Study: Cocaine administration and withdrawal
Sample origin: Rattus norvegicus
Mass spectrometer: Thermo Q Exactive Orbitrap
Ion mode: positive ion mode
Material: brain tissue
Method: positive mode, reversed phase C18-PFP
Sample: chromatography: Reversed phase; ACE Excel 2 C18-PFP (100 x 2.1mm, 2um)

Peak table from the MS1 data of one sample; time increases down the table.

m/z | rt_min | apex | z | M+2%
295.1 | 2.28 | 5.0e4 | - | -
579.7 | 2.28 | 4.7e4 | 1 | -
173.0 | 2.28 | 3.9e4 | - | -
442.1 | 2.28 | 3.6e4 | - | -
435.0 | 2.28 | 3.1e4 | - | -
741.9 | 2.28 | 2.8e4 | - | -
494.9 | 2.29 | 1.3e5 | - | -
482.5 | 2.29 | 3.3e4 | - | -
552.0 | 2.29 | 3.3e4 | - | -
301.3 | 2.30 | 9.8e4 | 1 | -
442.5 | 2.30 | 5.2e4 | - | -
368.1 | 2.31 | 9.7e4 | 1 | -
612.3 | 2.31 | 1.1e5 | 1 | -
482.0 | 2.32 | 6.1e4 | - | -
448.3 | 2.32 | 3.8e4 | 1 | -
324.1 | 2.32 | 3.5e4 | - | -
253.3 | 2.34 | 3.5e4 | 1 | -
389.4 | 2.34 | 2.8e4 | - | -
300.3 | 2.34 | 7.9e4 | - | -
222.1 | 2.35 | 5.9e4 | - | -
221.2 | 2.35 | 3.9e4 | - | -
373.0 | 2.35 | 2.7e4 | - | -
195.0 | 2.36 | 7.2e4 | - | -
761.0 | 2.36 | 5.0e4 | - | -
206.1 | 2.36 | 4.8e4 | - | -
356.0 | 2.36 | 4.7e4 | - | -
507.1 | 2.36 | 4.4e4 | - | -
357.7 | 2.36 | 3.0e4 | - | -
460.1 | 2.36 | 5.5e4 | - | -
243.0 | 2.36 | 3.3e4 | - | -
357.2 | 2.36 | 3.3e4 | - | -
306.2 | 2.37 | 7.7e4 | 1 | -
194.1 | 2.37 | 7.3e4 | - | -
148.1 | 2.37 | 3.9e4 | - | -
129.2 | 2.37 | 3.3e4 | - | -
574.1 | 2.38 | 8.5e4 | 1 | -
295.1 | 2.38 | 4.8e4 | - | -
515.1 | 2.38 | 4.2e4 | 1 | -
137.2 | 2.39 | 4.6e4 | - | -
159.1 | 2.39 | 4.4e4 | - | -
176.1 | 2.39 | 4.0e4 | - | -
418.7 | 2.39 | 3.2e4 | - | -
172.2 | 2.39 | 5.1e4 | - | -
469.2 | 2.39 | 3.7e4 | - | -
213.9 | 2.39 | 3.5e4 | - | -
144.3 | 2.40 | 3.4e4 | - | -
675.2 | 2.40 | 3.3e4 | - | -
303.2 | 2.41 | 3.7e4 | - | -
292.3 | 2.41 | 3.0e4 | - | -
553.0 | 2.41 | 2.7e4 | - | -
80.3 | 2.42 | 3.7e4 | - | -
703.9 | 2.42 | 3.4e4 | - | -
162.0 | 2.42 | 3.2e4 | - | -
382.4 | 2.42 | 3.2e4 | 1 | -
344.9 | 2.43 | 1.1e5 | 1 | -
814.3 | 2.43 | 4.3e4 | - | -
686.2 | 2.43 | 4.0e4 | - | -
610.7 | 2.43 | 3.8e4 | - | -
976.7 | 2.43 | 3.8e4 | - | -
395.4 | 2.44 | 4.0e4 | - | -
523.2 | 2.44 | 3.4e4 | - | -
436.4 | 2.44 | 2.9e4 | - | -
467.7 | 2.44 | 3.6e4 | - | -
626.6 | 2.44 | 3.4e4 | - | -
143.2 | 2.44 | 3.2e4 | - | -
526.8 | 2.45 | 9.4e4 | - | -
626.0 | 2.45 | 8.3e4 | - | -
262.1 | 2.45 | 7.1e4 | 1 | -
622.8 | 2.45 | 4.1e4 | 1 | -
510.0 | 2.45 | 4.1e4 | - | -
165.0 | 2.45 | 2.8e4 | - | -
375.1 | 2.46 | 7.7e4 | 1 | 10
512.2 | 2.46 | 4.5e4 | - | -
697.6 | 2.46 | 4.1e4 | - | -
529.3 | 2.46 | 3.7e4 | - | -
356.1 | 2.46 | 2.9e4 | - | -
693.8 | 2.46 | 2.8e4 | - | -
413.0 | 2.47 | 1.1e5 | 1 | -
305.2 | 2.47 | 4.8e4 | - | -
283.2 | 2.47 | 4.6e4 | - | -
650.5 | 2.47 | 4.3e4 | - | -
518.6 | 2.47 | 4.0e4 | 1 | -
482.7 | 2.47 | 8.0e4 | 1 | -
87.2 | 2.47 | 6.8e4 | - | -
813.0 | 2.47 | 6.7e4 | - | -
478.1 | 2.47 | 6.3e4 | - | -
642.9 | 2.47 | 5.2e4 | - | -
564.8 | 2.47 | 3.6e4 | 1 | -
224.1 | 2.48 | 1.3e5 | 1 | -
477.2 | 2.48 | 1.1e5 | - | -
194.2 | 2.48 | 9.9e4 | - | -
794.6 | 2.48 | 8.4e4 | 1 | -
652.0 | 2.48 | 7.7e4 | - | -
237.1 | 2.48 | 7.5e4 | 1 | -
314.2 | 2.48 | 6.2e4 | 1 | -
643.4 | 2.48 | 4.5e4 | - | -
489.4 | 2.48 | 3.8e4 | - | -
241.0 | 2.48 | 3.6e4 | - | -
104.3 | 2.48 | 3.5e4 | - | -
259.2 | 2.48 | 2.8e4 | - | -
